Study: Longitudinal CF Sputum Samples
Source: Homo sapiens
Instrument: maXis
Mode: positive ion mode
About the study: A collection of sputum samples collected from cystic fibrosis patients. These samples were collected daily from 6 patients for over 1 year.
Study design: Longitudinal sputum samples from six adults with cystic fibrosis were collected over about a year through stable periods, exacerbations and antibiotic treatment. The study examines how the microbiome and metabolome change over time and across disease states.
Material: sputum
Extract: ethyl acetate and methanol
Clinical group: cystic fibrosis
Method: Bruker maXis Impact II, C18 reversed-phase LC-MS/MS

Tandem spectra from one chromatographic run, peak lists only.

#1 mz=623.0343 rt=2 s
393.972	20
477.988	24
540.007	57
623.026	100

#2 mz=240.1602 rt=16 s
91.058	44
103.058	32
118.066	25
120.085	30
121.067	99
130.068	66
131.053	19
133.055	100
148.078	83
149.080	19

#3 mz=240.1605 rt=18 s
91.058	54
93.074	18
103.058	39
118.069	19
120.082	30
121.067	73
130.068	68
133.054	72
148.078	100
149.081	22

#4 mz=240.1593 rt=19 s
91.058	45
103.057	32
117.059	20
120.082	31
121.067	100
130.067	74
131.072	11
133.054	70
148.076	81
149.080	12

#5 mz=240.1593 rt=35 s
91.058	42
93.074	13
103.056	32
118.067	13
120.082	26
121.067	90
130.067	52
131.051	15
133.054	61
148.077	100

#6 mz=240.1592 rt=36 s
91.058	45
93.073	18
103.057	41
118.067	17
120.083	37
121.067	100
130.067	77
131.050	19
133.054	75
148.077	97

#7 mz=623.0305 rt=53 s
455.985	39
477.987	53
540.000	95
623.040	100

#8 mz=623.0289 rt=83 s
207.979	20
228.933	24
287.958	22
415.982	31
442.881	21
455.981	27
475.993	22
477.993	28
540.000	100
623.025	91

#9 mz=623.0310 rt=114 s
331.961	12
351.961	14
413.981	18
455.983	17
477.990	35
540.003	71
540.306	14
541.027	25
558.021	22
623.029	100

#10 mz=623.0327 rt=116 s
263.948	16
371.966	21
448.038	15
475.992	26
477.984	43
497.988	17
540.009	64
541.009	20
564.985	15
623.036	100

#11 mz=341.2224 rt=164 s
86.100	9
110.074	100
132.106	9
155.090	14
185.129	13
228.210	9
229.158	10
271.118	9
280.165	33
297.196	12

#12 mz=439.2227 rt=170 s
110.075	54
129.105	26
143.120	27
215.141	66
216.142	31
227.103	24
267.111	25
334.186	23
354.169	100
354.672	37

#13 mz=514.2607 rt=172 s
136.078	16
145.066	15
159.113	14
182.082	17
186.087	15
201.123	16
229.155	100
286.118	42
355.748	16
514.259	19

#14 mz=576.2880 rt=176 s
110.074	13
136.079	12
201.121	20
229.119	13
244.088	23
348.162	35
440.203	14
457.239	17
528.581	14
576.287	100

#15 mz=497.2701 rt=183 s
120.083	75
132.103	75
187.140	75
201.124	100
212.108	84
215.145	84
229.157	92
240.099	70
282.154	69
387.172	66

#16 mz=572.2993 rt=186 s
86.098	30
129.106	24
217.089	24
229.158	100
231.104	61
345.140	27
456.217	37
464.720	62
465.224	22
561.286	23

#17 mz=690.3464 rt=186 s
157.137	33
185.132	25
229.119	20
251.106	21
268.128	23
286.137	34
435.188	100
436.191	36
506.228	28
690.345	37

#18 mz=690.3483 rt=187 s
185.091	30
185.130	25
201.125	12
233.100	12
251.107	11
256.161	11
435.189	100
436.187	14
506.229	17
690.351	15

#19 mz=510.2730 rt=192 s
110.075	49
120.080	28
136.077	26
197.130	35
215.140	25
223.153	61
229.117	28
251.147	100
361.193	30
379.207	31

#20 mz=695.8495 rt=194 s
136.075	14
215.137	24
244.093	20
357.181	40
413.163	14
429.171	14
468.248	15
687.333	25
692.874	14
695.851	100

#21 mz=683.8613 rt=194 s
215.142	14
251.105	15
317.176	11
326.172	12
345.137	11
440.215	20
483.221	13
522.180	15
674.380	11
683.865	100

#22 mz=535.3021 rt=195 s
111.072	20
129.104	100
173.132	19
201.089	20
203.135	21
215.139	20
242.152	21
244.091	20
274.155	20
535.302	54

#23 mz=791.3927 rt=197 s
231.094	10
286.174	8
357.212	22
417.182	9
435.190	100
436.193	23
506.217	9
507.231	11
789.401	11
791.392	37

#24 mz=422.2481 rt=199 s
120.083	57
129.105	100
136.077	20
166.089	26
173.092	20
186.123	27
187.143	32
283.137	27
285.192	22
398.271	20

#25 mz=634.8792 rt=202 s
129.107	35
186.123	20
201.124	23
285.188	16
398.275	63
408.193	25
464.256	18
575.845	17
633.337	29
634.879	100

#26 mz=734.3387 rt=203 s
129.108	27
240.132	20
415.255	16
569.296	17
615.319	15
618.211	16
660.795	17
725.334	14
732.362	22
734.330	100

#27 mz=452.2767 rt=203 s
120.084	33
129.105	18
159.095	15
173.130	100
174.129	15
188.076	14
207.115	16
233.161	14
277.117	15
302.165	14

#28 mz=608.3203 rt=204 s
147.077	23
159.093	14
173.128	12
201.121	16
217.081	14
234.108	100
235.112	13
315.180	18
387.200	12
608.321	17

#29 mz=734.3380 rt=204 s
110.072	8
294.177	11
302.105	7
415.262	7
577.312	7
618.248	7
702.318	7
729.376	6
732.368	13
734.336	100

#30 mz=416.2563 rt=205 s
86.101	43
110.075	40
129.104	79
155.083	32
156.078	67
270.191	64
284.123	68
355.280	100
383.274	87
384.283	36

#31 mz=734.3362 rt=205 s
129.104	7
244.128	5
294.182	6
415.260	6
562.321	5
725.838	5
731.368	5
732.354	7
732.401	10
734.335	100

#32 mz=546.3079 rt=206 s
86.100	22
120.080	24
136.077	65
145.100	83
173.095	75
197.127	39
201.123	38
215.140	46
245.182	19
302.133	100

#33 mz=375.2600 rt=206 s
83.052	22
98.099	14
102.059	15
116.075	27
116.110	23
120.085	15
132.103	9
158.119	100
186.147	10
215.142	9

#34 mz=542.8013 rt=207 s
86.099	39
129.107	29
136.076	50
199.182	53
203.105	59
215.138	35
231.099	75
249.129	27
302.133	100
504.286	27

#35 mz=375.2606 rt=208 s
83.052	39
84.084	11
98.099	17
116.073	22
116.110	27
120.084	24
129.105	11
158.120	100
186.148	15
197.128	12

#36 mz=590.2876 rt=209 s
136.078	82
182.081	100
201.125	45
239.104	88
293.113	24
322.148	29
350.131	26
368.147	25
421.219	28
439.226	65

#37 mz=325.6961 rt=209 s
84.085	10
129.105	24
136.078	100
141.108	11
165.055	23
182.081	35
204.011	10
239.103	11
271.213	9
299.203	13

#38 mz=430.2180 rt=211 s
86.101	32
129.104	100
132.104	38
159.091	39
186.122	32
188.072	68
201.125	53
344.194	77
368.224	32
386.239	54

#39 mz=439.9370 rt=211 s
86.101	46
110.074	33
215.140	100
227.115	83
229.156	27
270.190	25
355.278	50
383.279	39
384.279	26
426.245	26

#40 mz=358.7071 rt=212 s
116.073	23
120.085	23
173.130	100
185.105	15
194.128	13
195.113	19
201.126	22
237.135	33
254.159	39
259.155	25

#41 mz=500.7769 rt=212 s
86.102	23
120.086	26
129.105	20
159.092	49
173.132	76
212.103	24
215.139	100
229.158	31
243.135	27
315.183	39

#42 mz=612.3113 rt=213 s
120.084	62
129.103	45
166.088	82
173.126	46
185.093	26
201.126	25
223.110	28
387.217	26
528.276	27
553.769	100

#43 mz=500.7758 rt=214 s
129.104	20
159.091	43
169.134	18
173.130	82
201.124	19
215.139	100
272.123	24
298.154	20
315.183	13
486.258	37

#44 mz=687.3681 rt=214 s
133.061	19
187.143	23
229.159	43
244.091	100
327.126	89
345.139	57
372.149	27
440.209	31
457.240	18
458.222	21

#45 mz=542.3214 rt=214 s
166.088	40
203.103	26
213.160	29
229.117	28
249.124	61
267.135	100
277.118	93
378.164	57
424.249	22
436.245	44

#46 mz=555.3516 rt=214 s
129.103	12
136.076	8
147.112	8
218.149	10
254.154	8
297.152	9
325.151	9
331.240	7
496.356	9
555.352	100

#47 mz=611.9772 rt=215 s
120.082	60
166.087	95
173.128	28
201.123	23
223.110	74
384.220	22
528.274	27
553.767	100
554.270	77
554.770	21

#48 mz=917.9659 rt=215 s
230.155	9
537.249	9
543.246	9
544.198	9
686.388	11
716.407	12
731.870	9
782.448	8
915.510	10
917.961	100

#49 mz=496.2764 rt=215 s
84.053	20
120.085	25
173.130	100
189.084	38
201.123	25
229.118	20
254.165	20
279.171	23
386.214	21
395.220	20

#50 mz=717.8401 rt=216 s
187.072	14
223.107	18
229.152	13
258.109	100
301.149	19
310.140	16
329.145	64
553.769	27
554.276	30
717.840	78

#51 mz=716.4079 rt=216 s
166.088	7
187.073	14
212.142	7
237.133	8
258.109	48
301.144	6
342.132	6
454.274	11
470.219	14
716.409	100

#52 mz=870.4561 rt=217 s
398.166	73
497.238	21
622.271	16
628.327	100
629.330	32
640.308	15
642.296	13
721.350	13
739.355	55
870.462	67

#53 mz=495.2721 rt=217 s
86.100	16
106.053	21
129.103	14
173.130	100
189.086	17
201.123	30
217.081	43
254.161	19
279.171	29
395.216	38

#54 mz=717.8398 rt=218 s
258.108	100
259.112	14
301.148	18
329.146	88
330.146	16
425.165	17
553.773	35
554.271	40
589.289	16
717.840	96

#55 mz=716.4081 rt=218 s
120.082	12
166.088	18
187.071	45
223.107	18
258.108	100
259.112	15
284.122	13
329.142	27
470.227	16
716.409	71

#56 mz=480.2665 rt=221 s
86.100	34
120.084	29
136.078	44
157.137	100
159.094	28
173.091	25
185.132	23
202.092	20
254.160	39
379.206	21

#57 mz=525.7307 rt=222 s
129.105	61
130.068	60
159.091	47
240.135	37
256.106	35
260.197	53
273.133	100
274.136	31
301.131	30
508.700	38

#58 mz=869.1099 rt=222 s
274.095	32
429.208	18
543.294	20
555.247	20
642.298	19
667.256	15
750.536	17
760.362	15
867.442	16
869.106	100

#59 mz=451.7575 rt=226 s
120.084	11
128.109	9
173.129	100
174.131	13
185.100	11
201.123	19
230.079	10
254.161	20
351.700	13
401.227	11

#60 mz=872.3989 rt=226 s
231.173	36
415.256	100
426.200	30
502.288	35
555.248	36
670.260	25
769.337	73
797.843	29
798.349	34
872.406	33

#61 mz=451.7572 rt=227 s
173.128	100
174.132	15
185.100	9
201.124	20
237.136	15
254.161	28
302.169	10
351.697	24
352.202	10
401.228	16

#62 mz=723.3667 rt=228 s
185.166	100
213.162	74
229.157	30
607.822	17
629.833	20
652.644	19
711.347	16
717.363	18
718.027	19
723.366	58

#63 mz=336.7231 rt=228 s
86.102	18
169.108	13
197.104	36
214.130	30
233.150	12
282.196	17
285.188	17
299.219	100
326.228	26
327.213	47

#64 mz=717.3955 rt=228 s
120.082	23
212.139	40
238.117	33
255.146	100
263.138	25
385.187	36
402.212	94
500.255	25
517.279	67
585.300	27

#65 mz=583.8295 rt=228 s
101.074	28
118.090	27
120.083	37
129.103	37
189.125	47
212.103	33
215.138	100
243.173	39
258.145	33
343.232	30

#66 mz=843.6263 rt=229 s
501.174	17
572.218	11
643.267	17
792.831	11
805.407	10
837.740	11
840.451	11
841.326	10
841.422	10
843.628	100

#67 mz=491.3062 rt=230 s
86.101	100
194.104	46
203.142	81
263.147	55
297.154	75
325.192	54
347.182	55
397.206	46
453.233	46
468.371	60

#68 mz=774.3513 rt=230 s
227.104	32
231.060	22
273.071	17
388.097	100
473.186	62
474.188	17
501.180	89
502.187	38
572.217	73
643.257	18

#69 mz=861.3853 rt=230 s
279.135	1
749.512	1
854.096	1
854.617	1
856.280	1
856.890	1
857.131	1
857.360	1
858.872	1
861.385	100

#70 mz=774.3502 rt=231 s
158.045	25
231.061	38
273.071	29
388.098	87
389.100	18
473.188	26
501.182	100
502.184	30
572.220	67
573.233	29

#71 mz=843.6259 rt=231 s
144.080	2
608.252	2
746.374	2
831.317	2
839.362	2
840.635	2
841.375	2
841.467	2
841.804	3
843.625	100

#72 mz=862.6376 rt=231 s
749.510	4
843.128	1
850.446	1
850.961	1
852.619	1
853.356	1
860.726	1
860.886	60
861.135	100
862.631	9

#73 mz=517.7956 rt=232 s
102.056	24
120.083	66
143.118	20
173.129	100
182.084	14
201.087	81
201.124	49
277.121	16
370.241	14
389.212	15

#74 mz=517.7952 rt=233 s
102.059	24
120.083	46
173.129	100
201.088	70
201.122	56
219.096	22
300.193	15
370.240	14
389.214	13
499.318	15

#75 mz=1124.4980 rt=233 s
844.368	4
851.508	5
873.620	5
888.500	4
1120.559	19
1121.552	20
1122.206	5
1122.537	9
1122.598	7
1124.498	100

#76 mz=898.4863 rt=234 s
410.238	8
438.230	19
525.268	8
654.307	13
658.361	7
754.433	25
755.435	14
767.388	31
768.395	13
898.486	100

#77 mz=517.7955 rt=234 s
102.058	31
120.083	62
129.104	14
173.129	100
177.102	13
201.087	83
201.124	45
219.098	14
370.243	16
499.320	17

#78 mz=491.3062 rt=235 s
86.101	38
102.057	30
155.085	31
203.140	76
284.124	100
383.277	38
390.245	25
397.204	22
468.365	79
486.257	37

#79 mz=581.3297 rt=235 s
102.058	17
129.104	27
186.123	13
226.119	20
233.147	31
234.129	13
319.136	24
517.331	18
548.280	15
581.326	100

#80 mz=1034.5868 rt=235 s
129.107	7
499.314	7
612.413	5
613.413	6
628.329	7
816.488	7
894.161	5
946.538	8
982.606	6
1034.586	100

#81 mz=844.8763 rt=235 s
734.707	2
770.846	2
817.905	2
832.887	3
842.425	2
842.714	3
842.986	2
843.120	45
843.374	100
844.866	13

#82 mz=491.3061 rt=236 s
86.100	42
102.058	20
155.083	43
203.139	73
256.129	27
284.122	100
383.278	31
397.202	20
468.364	58
486.258	19

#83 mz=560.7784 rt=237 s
215.143	25
223.110	77
243.131	22
251.104	77
299.168	39
316.146	23
380.143	100
398.163	44
493.220	24
510.780	21

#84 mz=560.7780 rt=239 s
132.104	24
223.108	84
231.169	31
251.104	70
252.104	17
380.144	100
381.153	16
398.165	70
493.221	17
497.233	28

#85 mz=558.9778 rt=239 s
132.105	23
223.107	100
231.170	35
251.103	66
287.134	23
370.174	21
380.145	85
381.150	29
398.166	70
497.232	32

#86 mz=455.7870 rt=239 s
86.101	89
102.058	59
132.102	80
173.129	79
199.182	86
229.156	56
230.076	64
284.122	56
343.163	92
383.277	100

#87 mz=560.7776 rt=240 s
132.103	32
223.108	100
231.171	23
251.102	65
287.134	35
370.169	22
380.144	93
398.166	79
493.227	34
497.236	42

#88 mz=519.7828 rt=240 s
120.085	35
132.103	100
197.125	35
215.139	89
235.119	63
243.132	61
265.117	36
279.171	41
293.112	44
398.174	64

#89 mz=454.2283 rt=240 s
86.100	63
132.106	77
197.126	26
212.139	22
229.153	29
230.076	100
272.162	45
278.118	20
284.122	25
343.159	33

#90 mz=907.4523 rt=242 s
234.108	25
289.190	26
343.160	40
344.162	17
430.233	21
490.231	18
619.268	57
864.452	16
890.424	42
907.450	100

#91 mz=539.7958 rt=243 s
212.102	62
263.139	62
264.144	19
297.152	100
298.157	28
325.152	98
325.184	54
425.254	21
438.234	35
453.244	43

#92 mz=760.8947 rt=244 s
201.122	21
202.085	21
317.101	27
499.217	23
612.307	33
630.302	31
638.812	22
681.347	22
695.347	25
760.888	100

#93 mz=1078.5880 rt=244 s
204.083	8
453.243	27
507.250	9
524.285	10
624.332	10
641.358	100
642.362	40
762.415	50
763.416	22
961.491	9

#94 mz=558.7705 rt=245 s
86.109	10
201.123	10
215.139	9
314.173	11
486.241	15
509.234	23
509.735	13
543.874	12
557.230	10
558.768	100

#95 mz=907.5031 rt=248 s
147.077	37
234.109	80
430.230	33
665.366	37
665.866	23
692.356	33
701.344	43
829.442	27
905.151	39
905.501	100

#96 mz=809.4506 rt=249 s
147.079	28
229.154	100
230.160	33
234.108	77
415.256	27
430.222	38
692.377	22
692.854	24
696.901	35
701.336	37

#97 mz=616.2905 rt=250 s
104.054	23
150.060	100
263.139	28
286.135	34
392.188	46
431.198	19
456.718	25
485.724	25
514.202	24
571.223	24

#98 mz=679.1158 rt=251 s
86.099	22
130.051	13
147.078	31
159.092	13
173.094	12
201.087	22
217.081	24
234.108	100
558.297	21
665.376	14

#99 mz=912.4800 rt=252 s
203.071	8
204.089	9
234.108	10
275.093	10
425.294	11
611.317	7
682.359	8
776.361	7
910.116	7
912.478	100

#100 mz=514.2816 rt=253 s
86.100	49
136.076	43
197.129	100
203.102	74
254.157	79
284.163	41
284.199	76
302.172	58
397.241	42
407.235	53
